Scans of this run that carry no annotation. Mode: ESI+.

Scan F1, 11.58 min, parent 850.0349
149.0531 7; 161.0245 7; 173.9893 7; 207.0989 7; 212.9116 6; 225.9290 9; 227.9262 17; 243.9283 8; 284.8716 7; 319.9234 7; 328.9430 12; 337.1101 19; 358.9438 8; 431.9446 11; 435.8727 6; 442.7557 8; 464.7379 9; 572.6469 7; 581.1926 13; 581.9171 7; 583.9379 11; 626.7805 8; 668.8367 10; 675.9902 20; 676.9867 7; 689.1465 9; 693.9993 9; 752.7021 8; 757.7374 10; 764.8253 7; 783.0846 12; 790.9796 7; 807.9260 10; 808.0010 100; 809.0061 35; 850.0432 50

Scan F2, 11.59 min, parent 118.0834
100.0751 7; 105.5175 14; 118.0848 100

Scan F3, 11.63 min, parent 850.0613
149.0564 14; 163.0760 13; 175.9865 10; 243.9368 6; 254.9677 8; 267.0097 6; 299.9319 5; 321.9290 5; 327.9774 6; 339.9301 5; 388.9816 4; 428.7666 7; 437.8050 5; 461.0147 6; 471.9698 4; 491.6599 7; 502.6716 5; 523.9799 5; 528.6712 5; 541.1834 4; 545.7234 5; 552.7213 6; 577.2603 6; 589.0818 6; 589.7018 5; 596.9080 9; 608.8239 4; 625.7610 7; 635.9469 6; 639.6916 5; 777.6549 6; 807.9230 11; 808.0045 100; 808.3258 5; 809.0156 7; 850.0497 14

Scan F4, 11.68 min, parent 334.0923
105.0331 5; 149.0583 100; 150.0606 12; 179.0740 1; 268.2344 1; 268.8891 4; 278.9077 1; 287.8681 1; 288.8993 1; 296.3498 1; 299.9544 1; 306.3795 1; 311.0706 1; 330.8418 6; 334.0917 2

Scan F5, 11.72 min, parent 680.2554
105.0318 5; 163.0787 6; 164.0738 5; 186.0282 4; 239.0948 4; 314.8837 4; 336.8126 6; 337.0577 5; 337.1062 47; 338.1078 15; 344.1598 7; 365.0502 4; 365.1335 100; 366.1323 23; 367.1484 4; 370.8344 4; 390.2825 6; 396.7818 4; 416.9128 4; 466.7580 6; 467.6829 4; 482.7391 4; 511.0141 6; 533.0350 4; 542.1492 6; 548.7043 4; 618.9148 4; 646.6025 4

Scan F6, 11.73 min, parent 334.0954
85.1016 2; 105.0322 7; 117.0673 2; 149.0587 100; 150.0606 21; 151.0518 2; 151.0890 1; 178.9998 2; 181.9020 2; 198.8843 1; 205.9209 1; 210.8714 1; 215.0196 2; 216.8569 1; 233.0762 2; 240.8794 2; 250.8727 3; 255.0600 1; 266.9055 1; 268.8955 3; 286.9011 2; 289.8662 1; 294.8110 2; 299.0783 3; 309.9286 1; 310.8596 1; 310.8973 2; 311.9683 2; 312.8397 2; 315.1198 1; 316.9032 2; 322.8383 2; 328.8539 2; 330.8456 2

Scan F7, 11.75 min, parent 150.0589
105.0314 78; 106.0346 11; 131.9703 7; 132.0029 7; 140.9495 11; 141.9673 9; 144.9801 10; 150.0600 100

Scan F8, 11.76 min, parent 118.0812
76.9317 64; 91.0220 82; 103.9594 100

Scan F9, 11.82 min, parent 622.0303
223.9916 7; 225.9339 6; 247.9415 6; 250.9246 5; 269.9298 5; 288.2863 6; 288.9292 5; 290.8636 8; 290.9625 6; 329.9582 10; 330.8419 6; 332.9336 5; 393.7559 5; 398.8561 5; 414.0796 5; 422.7168 5; 446.8889 4; 454.7719 6; 462.6773 6; 462.7190 5; 476.3004 8; 483.7537 6; 484.9170 7; 488.9151 5; 492.6564 7; 503.2307 4; 522.9790 7; 523.4309 6; 540.0156 12; 540.7366 5; 558.0084 12; 571.7419 9; 576.0429 4; 576.1970 5; 596.9451 6; 622.0294 100

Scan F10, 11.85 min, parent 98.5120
77.9981 22; 80.9575 23; 80.9720 22; 87.0031 76; 88.0032 25; 96.0091 100

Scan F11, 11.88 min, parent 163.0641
89.0578 14; 105.0319 100; 116.9627 11; 119.9783 6; 139.9805 32; 153.0145 9

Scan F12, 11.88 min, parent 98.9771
87.0034 75; 96.0090 100

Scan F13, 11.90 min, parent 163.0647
105.0155 27; 105.0333 100; 106.0353 29; 131.9749 36; 139.9758 65; 152.9667 24; 161.0111 22

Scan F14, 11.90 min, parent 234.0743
105.0351 71; 112.0485 37; 136.9312 26; 149.9850 33; 168.9960 22; 169.9165 27; 179.9284 31; 180.1228 29; 181.0988 22; 186.9325 29; 188.9242 100; 191.0877 24; 195.0441 22; 197.0152 29; 204.9963 19; 211.9430 86; 213.1642 35

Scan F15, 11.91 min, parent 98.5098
87.0025 100; 90.9444 24; 95.0108 24; 96.0091 79; 97.0094 17

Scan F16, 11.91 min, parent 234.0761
105.0289 54; 136.9537 24; 160.9740 37; 191.9318 34; 193.1034 24; 193.9205 23; 202.9391 47; 203.8995 35; 206.9328 46; 210.0027 24; 210.9361 36; 211.9414 100; 215.0730 21; 219.8779 39; 229.9557 24; 232.1172 33; 234.0769 91

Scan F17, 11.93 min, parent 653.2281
83.0848 2; 105.0302 1; 285.0670 1; 336.1256 1; 337.0676 11; 337.1034 100; 337.3687 1; 338.0249 1; 338.1074 13; 339.1209 6; 348.8648 1; 350.8921 1; 414.2774 1; 420.7852 1; 424.7451 1; 464.7642 1; 465.5520 1; 489.7164 1; 522.8787 2; 530.2077 1; 530.4579 1; 548.7554 2; 549.9314 1; 556.7527 2; 566.9886 1; 567.2980 2; 573.3427 1; 574.9023 2; 595.4901 1; 606.7031 1; 616.7292 1; 629.6058 2; 636.6543 1

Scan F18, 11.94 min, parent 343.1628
105.0322 31; 127.1077 2; 162.9943 3; 163.0228 2; 163.0747 100; 164.0780 16; 172.9504 2; 217.1151 3; 270.9223 2; 272.9339 2; 283.0236 4; 286.7907 2; 292.9550 2; 298.9095 2; 307.2963 2; 310.0200 2; 312.8739 3; 315.0164 3; 315.8708 3; 320.8062 2; 322.8034 2; 324.1721 3; 334.8627 3; 340.8902 2

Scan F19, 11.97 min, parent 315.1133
105.0322 11; 149.0588 100; 150.0612 10; 151.0613 1

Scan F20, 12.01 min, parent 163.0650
105.0304 100; 117.9631 17; 139.9863 19; 147.0590 28

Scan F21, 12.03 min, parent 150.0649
77.0353 4; 105.0310 100; 106.0511 5; 132.0052 6; 132.0520 6; 144.9618 8; 146.0172 5; 150.0617 56

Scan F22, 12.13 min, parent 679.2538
105.0341 4; 125.0981 4; 259.0564 5; 262.8889 3; 306.9024 5; 315.3830 3; 329.1712 3; 335.2005 4; 337.1056 60; 338.1098 13; 342.8557 5; 362.7958 3; 365.1362 100; 366.1481 16; 367.1483 3; 385.1003 3; 410.7876 5; 450.8287 4; 472.8313 4; 508.6200 4; 508.7027 4; 517.8508 4; 518.6932 4; 518.7779 4; 521.8012 3; 570.7509 5; 583.0033 5; 586.3345 5; 609.4799 5; 612.6964 3; 613.9535 6; 614.7132 4; 632.0092 3; 633.8006 3; 637.8270 5; 656.0200 3

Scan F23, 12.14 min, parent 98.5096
77.9984 12; 87.0034 100; 88.0236 9; 89.0066 5; 96.0085 48

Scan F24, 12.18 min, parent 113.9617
85.0589 5; 90.9460 57; 91.0513 4; 100.9422 17; 108.9529 7; 113.9624 100

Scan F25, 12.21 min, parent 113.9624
90.9158 6; 90.9465 68; 91.9483 9; 100.9428 23; 108.9549 16; 110.0141 5; 113.9621 100

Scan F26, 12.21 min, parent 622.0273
147.1916 13; 197.0076 6; 211.9304 7; 230.9702 7; 245.9444 9; 265.9489 12; 283.0281 5; 289.9360 17; 317.0902 6; 330.9446 8; 331.9539 10; 333.9347 8; 334.9287 8; 336.7769 12; 338.1046 6; 393.9760 10; 395.8868 6; 418.8072 10; 455.9746 6; 463.7773 6; 475.9925 7; 476.9891 9; 477.9512 6; 491.7495 5; 513.7538 8; 516.9017 6; 521.8807 7; 534.7012 5; 536.6953 6; 540.0135 7; 545.2202 6; 559.0452 5; 572.5882 9; 589.8085 8; 596.4504 7; 622.0257 100

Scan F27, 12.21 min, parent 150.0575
77.0380 7; 89.0657 9; 95.0457 8; 105.0322 100; 106.0352 6; 150.0613 64

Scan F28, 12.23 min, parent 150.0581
105.0322 100; 106.0377 25; 113.9608 8; 122.0164 18; 132.0022 10; 132.0634 9; 140.9141 6; 140.9530 21

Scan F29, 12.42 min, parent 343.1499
95.0851 2; 105.0331 28; 106.0344 2; 150.0611 2; 154.9861 2; 160.9938 3; 162.9906 2; 163.0743 100; 164.0765 12; 172.9521 2; 197.0083 2; 214.8654 2; 216.8963 2; 239.1437 2; 244.9487 2; 246.8427 2; 254.8446 1; 256.9409 1; 258.8636 1; 272.8719 1; 283.0298 7; 284.9942 3; 296.3654 1; 299.8680 2; 330.3723 2; 341.2689 2

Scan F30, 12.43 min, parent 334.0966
77.0337 1; 105.0303 7; 106.0347 2; 118.9217 1; 124.0383 2; 149.0159 1; 149.0588 100; 150.0610 15; 154.9373 2; 164.9754 2; 177.1213 2; 177.9854 1; 204.0553 2; 206.8355 1; 209.0229 1; 233.0744 1; 247.0259 2; 248.8594 2; 265.0406 2; 268.8904 3; 270.8861 1; 279.8908 1; 288.9373 2; 295.8644 2; 301.3533 2; 309.8622 2; 310.8959 2; 311.0660 2; 313.0746 1; 314.1508 2; 315.1239 2; 316.2673 1; 327.8397 1; 330.8046 2; 330.8469 2; 332.2041 2

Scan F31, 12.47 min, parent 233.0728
95.0459 7; 105.0289 7; 106.0395 6; 141.0847 5; 163.0720 5; 176.1200 6; 178.9946 4; 193.9333 6; 200.0596 5; 209.9708 7; 210.9375 4; 211.9431 5; 215.0237 14; 218.0735 11; 219.0097 5; 229.9990 7; 233.0760 100

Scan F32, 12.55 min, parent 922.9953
227.9253 9; 229.9212 8; 232.9239 6; 245.9380 15; 247.9320 27; 250.9145 7; 259.9348 9; 299.9265 5; 319.9316 18; 321.9297 14; 339.9397 10; 341.9366 12; 342.9208 7; 362.9242 5; 411.9393 5; 431.9472 7; 433.9393 9; 453.9465 23; 473.9569 5; 523.9562 7; 543.9619 7; 545.9498 10; 563.9656 8; 565.9652 27; 566.9545 5; 657.9654 10; 675.9825 7; 677.9739 54; 678.9756 13; 789.9869 100; 790.9882 14; 807.9893 9

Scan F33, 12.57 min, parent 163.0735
105.0327 49; 106.0335 5; 116.9702 4; 139.9846 4; 140.0572 4; 151.0407 5; 163.0750 100

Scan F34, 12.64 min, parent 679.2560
194.9280 3; 237.0077 3; 275.0303 2; 290.8707 3; 336.1941 4; 337.0403 7; 337.1057 80; 338.0933 4; 340.0187 2; 361.1876 4; 364.8492 6; 365.0558 3; 365.1359 100; 366.1361 34; 366.2248 5; 379.8759 4; 406.9122 3; 444.6876 3; 446.7268 4; 463.9304 3; 482.7464 2; 487.5388 6; 496.9234 3; 498.9274 3; 552.5871 4; 557.9351 3; 566.4791 3; 582.8080 3; 598.6636 4; 613.4604 3; 614.7230 5; 616.8420 3; 645.4732 3; 677.2763 2

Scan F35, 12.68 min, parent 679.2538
149.0595 3; 163.0805 4; 164.0743 2; 173.0667 2; 286.0617 3; 303.9184 3; 337.0370 3; 337.1057 55; 338.0847 2; 338.1120 9; 365.0804 8; 365.1369 100; 366.1389 23; 366.7643 2; 399.3122 4; 406.8591 2; 407.0625 2; 483.7683 2; 497.0197 2; 498.4757 3; 517.6160 3; 519.3647 2; 537.4247 3; 545.2181 2; 545.4473 2; 559.0778 3; 559.6507 2; 581.4147 2; 584.7001 5; 602.4385 2; 622.8994 3; 631.4516 3; 637.8081 3; 643.8102 2; 660.7093 3; 661.7786 2

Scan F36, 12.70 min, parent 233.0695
104.9369 54; 131.0007 32; 163.0763 36; 179.0002 100; 180.1118 59; 196.9758 56; 197.0119 80; 200.0594 71; 208.9330 85; 210.9347 42; 211.9396 32; 215.0239 39; 215.0850 31; 218.0433 44

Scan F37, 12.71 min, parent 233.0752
105.0169 3; 105.0330 21; 106.0351 2; 117.9314 3; 160.9912 5; 168.0260 5; 175.9196 4; 178.9999 3; 188.9244 2; 190.9247 2; 190.9602 2; 192.9785 2; 197.0122 12; 200.0557 3; 200.1870 5; 204.9505 2; 208.9715 6; 209.0540 3; 209.1562 3; 211.0272 3; 211.9486 4; 212.0719 4; 215.0246 11; 218.0689 5; 229.9564 4; 233.0784 100

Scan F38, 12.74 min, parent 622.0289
105.0323 9; 149.0561 8; 153.0097 6; 203.1380 6; 233.9787 6; 245.9672 5; 248.9224 8; 254.9283 6; 262.8895 8; 271.9314 8; 286.9500 8; 327.1717 6; 337.1007 6; 370.8475 6; 371.9691 7; 376.0756 9; 379.1131 6; 405.0201 6; 409.0237 7; 413.9915 6; 418.3214 7; 452.7681 7; 467.9502 6; 475.1008 5; 475.9858 13; 484.8222 6; 521.0471 6; 529.0055 6; 532.6835 8; 538.1141 9; 540.0179 9; 541.9352 6; 548.8240 6; 567.5648 8; 606.7429 6; 622.0275 100

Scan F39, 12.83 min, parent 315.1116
105.0313 13; 149.0590 100; 150.0622 11; 285.0043 1; 313.2434 1

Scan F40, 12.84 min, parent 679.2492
105.0351 2; 227.1401 2; 258.9363 2; 262.8768 4; 281.0677 2; 336.9192 2; 337.0257 2; 337.1039 42; 338.1112 7; 339.1031 2; 340.1134 2; 362.9555 2; 365.1350 100; 366.1347 22; 367.1087 2; 367.1406 3; 367.1831 4; 374.8826 3; 383.0220 2; 405.0795 2; 424.1203 2; 456.4441 2; 487.0178 2; 493.9568 3; 495.0757 2; 505.8112 4; 516.6536 2; 518.6276 2; 538.6937 2; 590.0583 3; 594.8857 2; 604.3740 2; 608.7377 2; 629.7071 2; 644.3855 2; 648.4854 3

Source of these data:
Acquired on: maXis
Study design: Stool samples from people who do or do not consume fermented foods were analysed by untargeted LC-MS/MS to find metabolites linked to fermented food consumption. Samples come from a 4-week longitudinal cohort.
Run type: blank
Project: Danone fermentation study
